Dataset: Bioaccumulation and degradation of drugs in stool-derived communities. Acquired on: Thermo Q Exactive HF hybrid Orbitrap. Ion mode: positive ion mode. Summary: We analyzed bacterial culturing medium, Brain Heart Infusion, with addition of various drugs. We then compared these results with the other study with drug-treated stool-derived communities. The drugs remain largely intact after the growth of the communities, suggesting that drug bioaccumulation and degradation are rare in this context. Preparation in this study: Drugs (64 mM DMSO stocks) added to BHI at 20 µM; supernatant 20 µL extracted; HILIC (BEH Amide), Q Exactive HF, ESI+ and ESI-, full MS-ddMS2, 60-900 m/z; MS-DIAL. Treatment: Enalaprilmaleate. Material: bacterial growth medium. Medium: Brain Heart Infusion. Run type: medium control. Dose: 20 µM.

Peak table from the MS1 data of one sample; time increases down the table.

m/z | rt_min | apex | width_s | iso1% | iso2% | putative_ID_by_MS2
109.076 | 0.42 | 8.5e7 | 2 | 6 | - | C6H9N2+
461.295 | 0.42 | 3.1e7 | 2 | 28 | - |
121.068 | 0.42 | 2.1e7 | 1 | 5 | 4 | C5H13OS+
123.092 | 0.42 | 1.9e7 | 2 | 7 | - | C7H11N2+
138.995 | 0.42 | 1.2e7 | 7 | 5 | - |
132.102 | 0.42 | 1.2e7 | 6 | - | - |
84.081 | 0.42 | 6.9e6 | 1 | - | - |
135.102 | 0.42 | 5.8e6 | 2 | - | - |
231.093 | 0.42 | 5.0e6 | 1 | - | - |
211.144 | 0.43 | 9.8e7 | 2 | 12 | 1 |
110.020 | 0.43 | 3.4e7 | 2 | - | - |
328.916 | 0.43 | 2.3e7 | 2 | 10 | 12 |
98.512 | 0.43 | 2.0e7 | 2 | - | - |
352.096 | 0.43 | 1.6e7 | 2 | 16 | - |
287.889 | 0.43 | 1.3e7 | 2 | 9 | 10 |
102.128 | 0.43 | 9.2e6 | 3 | 5 | - | C6H16N+
265.097 | 0.43 | 7.4e6 | 2 | 18 | - |
60.045 | 0.43 | 7.1e6 | 5 | - | - |
305.899 | 0.43 | 6.4e6 | 2 | - | - |
154.990 | 0.43 | 5.7e6 | 7 | - | - |
111.092 | 0.43 | 5.6e6 | 2 | - | - |
167.118 | 0.43 | 5.4e6 | 3 | 10 | - |
180.102 | 0.43 | 5.0e6 | 2 | 14 | - |
245.129 | 0.44 | 7.2e7 | 2 | 15 | 1 |
197.129 | 0.44 | 4.3e7 | 3 | 10 | - |
345.053 | 0.44 | 8.4e6 | 3 | 18 | - |
229.101 | 0.44 | 2.2e7 | 6 | 10 | 5 | C10H17N2O2S+
105.037 | 0.44 | 1.0e7 | 4 | - | - |
156.102 | 0.44 | 8.6e6 | 6 | 6 | - | C8H14NO2+
144.048 | 0.44 | 7.7e6 | 5 | - | - |
284.139 | 0.44 | 4.8e6 | 2 | - | - |
152.071 | 0.45 | 8.4e6 | 7 | 10 | - | C8H10NO2+
153.102 | 0.45 | 1.2e7 | 6 | 8 | - | C8H13N2O+
188.093 | 0.45 | 4.8e6 | 2 | - | - |
114.092 | 0.45 | 4.7e6 | 4 | - | - |
132.102 | 0.46 | 1.4e7 | 18 | 7 | - | C6H14NO2+
165.102 | 0.46 | 1.3e7 | 3 | 9 | - | C9H13N2O+
142.086 | 0.46 | 1.1e7 | 8 | 6 | - |
338.080 | 0.46 | 7.0e6 | 6 | 15 | - |
96.045 | 0.47 | 5.4e6 | 1 | - | - |
241.155 | 0.50 | 9.4e6 | 4 | 14 | - | C12H21N2O3+
125.071 | 0.50 | 4.8e6 | 6 | - | - | C6H9N2O+
110.020 | 0.51 | 1.2e7 | 5 | - | - |
202.144 | 0.51 | 6.1e6 | 2 | 11 | - | C10H20NO3+
93.037 | 0.52 | 1.3e7 | 3 | 4 | 5 |
98.512 | 0.52 | 6.4e6 | 5 | - | - |
139.087 | 0.53 | 3.4e7 | 5 | 8 | - | C7H11N2O+
141.959 | 0.53 | 1.3e7 | 3 | - | - |
195.113 | 0.53 | 1.2e7 | 4 | 10 | - | C10H15N2O2+
227.139 | 0.53 | 7.8e6 | 3 | 11 | - | C11H19N2O3+
181.097 | 0.53 | 4.7e6 | 4 | 9 | - | C9H13N2O2+
430.201 | 0.53 | 1.1e7 | 2 | 21 | 4 | C19H32N3O6S+
79.022 | 0.54 | 7.5e7 | 1 | - | - |
86.060 | 0.54 | 2.2e7 | 2 | 4 | - |
114.055 | 0.54 | 7.0e6 | 4 | 6 | - |
100.076 | 0.55 | 1.0e8 | 3 | 5 | - |
219.973 | 0.55 | 6.0e7 | 2 | 4 | 3 |
178.946 | 0.55 | 2.0e7 | 3 | - | - |
261.123 | 0.55 | 1.2e7 | 2 | 14 | - | cyclo(tyrosyl-prolyl), C14H16N2O3 [M+H]+
118.086 | 0.55 | 8.5e6 | 39 | - | - |
257.143 | 0.55 | 7.7e6 | 9 | 16 | - | C11H21N4OS+
361.048 | 0.55 | 6.0e6 | 2 | - | - |
135.499 | 0.57 | 5.6e6 | 3 | - | - |
126.494 | 0.57 | 4.9e6 | 2 | - | - |
120.048 | 0.58 | 1.3e7 | 9 | - | - |
79.022 | 0.59 | 5.2e9 | 3 | - | - |
81.017 | 0.59 | 3.3e8 | 3 | 2 | 1 |
256.960 | 0.59 | 6.4e7 | 6 | 6 | 8 |
80.021 | 0.59 | 4.9e7 | 3 | - | - |
144.988 | 0.59 | 2.5e7 | 4 | - | - |
63.998 | 0.60 | 2.3e7 | 8 | - | - |
81.017 | 0.60 | 3.1e8 | 2 | 3 | 1 |
157.035 | 0.61 | 8.2e8 | 5 | 4 | 9 | C4H13O2S2+
80.025 | 0.61 | 1.3e8 | 3 | 2 | - |
61.011 | 0.61 | 2.2e7 | 7 | - | - |
158.035 | 0.61 | 1.2e7 | 5 | - | - |
80.021 | 0.61 | 5.2e7 | 3 | 4 | - |
123.055 | 0.63 | 6.2e7 | 4 | 6 | - | Nicotinamide, C6H6N2O [M+H]+
79.022 | 0.64 | 5.1e9 | 4 | - | - |
79.022 | 0.67 | 3.5e9 | 2 | - | - |
377.207 | 0.67 | 5.5e8 | 5 | 21 | 3 | Enalapril, C20H28N2O5 [M+H]+
94.300 | 0.67 | 6.0e6 | 4 | - | - |
110.060 | 0.67 | 2.8e7 | 9 | 9 | - | C6H8NO+
261.123 | 0.67 | 1.4e7 | 4 | 18 | - | cyclo(tyrosyl-prolyl), C14H16N2O3 [M+H]+
79.022 | 0.68 | 2.4e9 | 2 | - | - |
199.108 | 0.69 | 6.2e6 | 4 | - | - |
126.055 | 0.70 | 6.9e6 | 4 | - | - | C6H8NO2+
169.097 | 0.70 | 6.2e6 | 5 | - | - | C8H13N2O2+
80.025 | 0.71 | 3.4e7 | 2 | - | - |
86.060 | 0.72 | 2.6e7 | 3 | 4 | - |
146.081 | 0.72 | 1.8e7 | 3 | 7 | - | C6H12NO3+
155.082 | 0.72 | 6.4e6 | 4 | - | - |
79.022 | 0.73 | 8.5e8 | 4 | 3 | - |
80.025 | 0.73 | 2.1e7 | 2 | - | - |
193.170 | 0.74 | 8.6e6 | 6 | 13 | - | C12H21N2+
144.982 | 0.75 | 6.5e6 | 32 | - | - |
98.060 | 0.76 | 6.2e6 | 3 | 5 | - |
314.207 | 0.77 | 1.0e7 | 5 | - | - |
182.129 | 0.77 | 5.7e6 | 5 | 13 | - |
169.076 | 0.77 | 4.6e6 | 3 | - | - | Norharman, C11H8N2 [M+H]+
